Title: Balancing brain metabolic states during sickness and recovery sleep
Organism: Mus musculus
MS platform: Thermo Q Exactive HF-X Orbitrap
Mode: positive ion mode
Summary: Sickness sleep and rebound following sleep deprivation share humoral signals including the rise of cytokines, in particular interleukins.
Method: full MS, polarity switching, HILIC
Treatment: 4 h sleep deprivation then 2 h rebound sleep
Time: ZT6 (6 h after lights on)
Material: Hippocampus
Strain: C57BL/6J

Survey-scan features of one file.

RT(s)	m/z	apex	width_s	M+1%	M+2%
278	143.081	3.6e5	7	-	-
278	426.202	3.1e5	13	-	-
279	85.076	4.6e6	4	-	-
279	263.129	3.1e6	20	12	-
279	423.182	2.2e6	42	15	-
279	103.086	1.2e6	10	-	-
279	98.071	1.2e6	4	-	-
279	112.087	1.0e6	4	-	-
279	110.071	8.9e5	9	-	-
279	383.206	8.8e5	26	-	-
279	84.056	6.5e5	8	-	-
279	97.076	5.8e5	10	-	-
279	140.082	4.5e5	8	-	-
279	128.118	3.4e5	7	-	-
279	356.154	3.3e5	17	-	-
280	171.113	5.3e6	13	-	-
280	228.232	2.0e6	25	-	-
280	166.072	1.5e6	13	-	-
280	424.202	8.9e5	19	-	-
280	154.111	5.9e5	16	-	-
280	158.117	5.9e5	22	-	-
280	137.089	4.7e5	13	-	-
281	137.085	1.8e6	4	-	-
281	425.199	1.7e6	20	-	-
281	112.076	1.1e6	22	-	-
281	262.133	7.9e5	20	-	-
281	137.072	4.2e5	9	-	-
281	186.093	3.6e5	19	-	-
282	137.094	1.8e6	8	-	-
282	137.090	4.9e5	7	-	-
282	442.225	4.3e5	19	-	-
282	187.108	3.5e5	21	-	-
283	255.143	3.3e6	18	10	-
283	137.078	1.4e6	9	-	-
283	266.123	6.1e5	17	-	-
283	215.108	5.3e5	21	-	-
283	154.104	4.4e5	8	-	-
283	154.091	3.7e5	16	-	-
283	277.125	3.1e5	12	-	-
284	194.084	3.1e6	13	-	-
285	197.113	2.3e6	4	-	-
285	105.074	4.5e5	44	-	-
285	304.299	4.4e5	32	34	-
285	528.262	4.0e5	17	33	-
285	456.245	3.7e5	17	-	-
287	130.050	3.5e6	18	-	-
287	176.113	2.3e6	10	-	-
287	219.142	3.1e5	21	-	-
288	182.160	1.1e6	17	-	-
288	119.073	4.3e5	13	-	-
290	130.050	3.1e6	18	-	-
290	245.076	7.9e5	14	-	-
290	205.099	4.5e5	8	-	-
291	113.034	2.5e6	11	-	-
291	102.066	2.4e6	6	-	-
291	190.082	3.3e5	16	-	-
292	171.113	4.4e6	10	-	-
292	218.138	3.3e6	24	-	-
292	130.086	1.3e6	11	6	-
292	446.218	3.1e5	17	-	-
293	229.154	5.4e5	34	-	-
294	98.071	9.2e5	5	-	-
294	85.076	9.0e5	5	-	-
294	112.087	5.9e5	5	-	-
294	110.071	4.5e5	5	-	-
294	122.071	4.1e5	5	-	-
294	97.076	3.3e5	5	-	-
296	212.098	5.7e5	3	-	-
297	121.083	5.8e5	10	-	-
297	123.076	3.4e5	16	-	-
298	122.075	1.9e6	18	4	-
298	121.060	5.2e5	6	-	-
299	122.069	1.3e6	18	-	-
299	121.069	5.3e5	11	-	-
300	102.066	4.2e6	9	4	-
300	85.076	4.0e6	6	-	-
300	101.071	1.5e6	17	-	-
300	103.086	9.8e5	10	-	-
300	140.082	5.7e5	7	-	-
302	118.086	2.5e6	14	-	-
302	112.087	9.1e5	6	-	-
302	110.071	8.7e5	6	-	-
302	84.056	6.4e5	7	-	-
302	122.071	5.8e5	7	-	-
302	97.076	5.6e5	6	-	-
302	111.092	4.2e5	6	-	-
302	136.087	3.0e5	6	-	-
304	99.055	1.0e6	7	-	-
304	159.028	5.6e5	14	-	-
304	273.084	4.2e5	12	-	-
305	171.113	4.2e6	7	-	-
305	125.071	3.9e6	21	-	-
306	167.089	2.8e6	6	-	-
306	137.033	3.2e5	23	-	-
307	240.109	1.9e6	18	8	-
307	305.189	3.2e5	16	-	-
308	102.066	3.4e6	10	-	-
308	302.124	2.4e6	14	14	-
308	138.043	6.6e5	18	-	-
309	166.082	3.5e5	10	-	-
309	176.108	3.4e5	15	-	-
310	197.078	4.0e5	19	-	-
310	166.070	3.4e5	16	-	-
311	312.151	3.6e6	14	5	-
311	194.084	3.5e6	27	-	-
311	103.054	2.2e6	11	-	-
311	118.065	7.0e5	19	-	-
311	139.098	5.0e5	16	-	-
311	166.090	4.4e5	16	-	-
311	166.103	4.2e5	16	-	-
311	144.081	4.2e5	15	-	-
313	98.071	1.6e6	5	-	-
313	101.071	1.0e6	18	-	-
313	84.055	8.9e5	5	-	-
313	140.081	7.4e5	6	-	-
313	112.087	6.4e5	5	-	-
313	166.083	4.9e5	8	-	-
313	73.076	3.6e5	5	-	-
313	97.076	3.6e5	5	-	-
314	130.050	3.1e6	11	-	-
314	114.072	6.9e5	18	-	-
314	176.110	6.8e5	12	-	-
314	176.109	5.8e5	19	-	-
314	137.059	5.0e5	17	-	-
315	111.081	3.5e6	17	-	-
315	131.049	4.6e5	16	-	-
316	128.101	2.4e6	18	-	-
316	149.060	6.2e5	28	-	-
316	124.086	5.2e5	9	-	-
316	152.107	4.5e5	17	-	-
316	107.049	4.5e5	17	-	-
316	116.107	3.2e5	18	-	-
316	414.244	2.9e5	17	-	-
316	126.077	2.9e5	15	-	-
317	194.084	5.0e6	8	-	-
317	140.079	6.2e5	18	-	-
317	158.090	5.4e5	15	-	-
317	110.071	4.6e5	9	-	-
317	212.089	3.9e5	15	-	-
318	330.059	9.9e5	43	12	-
319	301.139	3.3e5	17	-	-
321	176.116	1.3e6	6	8	-
321	176.119	4.6e5	14	-	-
321	176.095	4.0e5	22	-	-
322	276.195	5.1e5	200	-	-
322	212.089	4.6e5	14	-	-
322	545.460	3.7e5	49	-	-
323	194.084	5.5e6	17	-	-
323	240.142	5.8e5	127	-	-
324	171.113	5.5e6	18	-	-
324	516.425	1.6e6	118	-	-
324	144.102	8.5e5	24	-	-
324	212.071	4.5e5	17	-	-
324	184.060	3.3e5	34	-	-
324	169.084	3.3e5	11	-	-
326	135.101	3.0e6	59	-	-
326	85.076	8.6e5	5	-	-
326	212.089	4.3e5	25	-	-
327	239.139	4.9e6	198	-	-
327	219.097	4.3e6	33	-	-
327	327.252	9.3e5	118	-	-
331	171.113	5.5e6	7	-	-
333	129.105	5.9e6	7	-	-
333	130.050	4.5e6	25	-	-
333	148.060	1.2e6	46	7	-
335	136.087	5.9e6	7	-	-
335	97.076	5.8e6	6	-	-
335	125.071	5.8e6	43	-	-
335	84.056	5.0e6	5	-	-
335	113.071	4.4e6	5	-	-
335	152.082	4.3e6	8	-	-
335	126.066	4.2e6	5	-	-
335	101.071	4.0e6	5	-	-
335	138.066	3.7e6	5	-	-
335	166.097	3.6e6	5	5	-
335	123.055	3.4e6	5	-	-
335	114.066	3.4e6	36	-	-
335	167.093	3.2e6	6	-	-
335	206.103	2.9e6	5	-	-
335	176.093	2.9e6	5	-	-
335	284.294	2.9e6	5	16	-
335	156.077	2.8e6	8	-	-
335	125.082	2.6e6	6	-	-
335	202.109	2.6e6	11	-	-
335	95.060	2.5e6	5	-	-
335	99.055	2.2e6	5	-	-
335	150.066	2.2e6	5	-	-
335	83.060	2.1e6	5	-	-
335	111.055	2.0e6	5	-	-
335	195.088	2.0e6	5	-	-
335	165.113	1.9e6	5	-	-
335	173.081	1.8e6	7	-	-
335	127.087	1.5e6	7	-	-
335	209.103	1.5e6	6	-	-
335	109.076	1.3e6	5	-	-
335	141.066	1.2e6	5	-	-
335	117.066	1.1e6	6	-	-
335	216.124	1.1e6	8	-	-
335	85.076	1.0e6	7	-	-
335	268.104	1.0e6	5	-	-
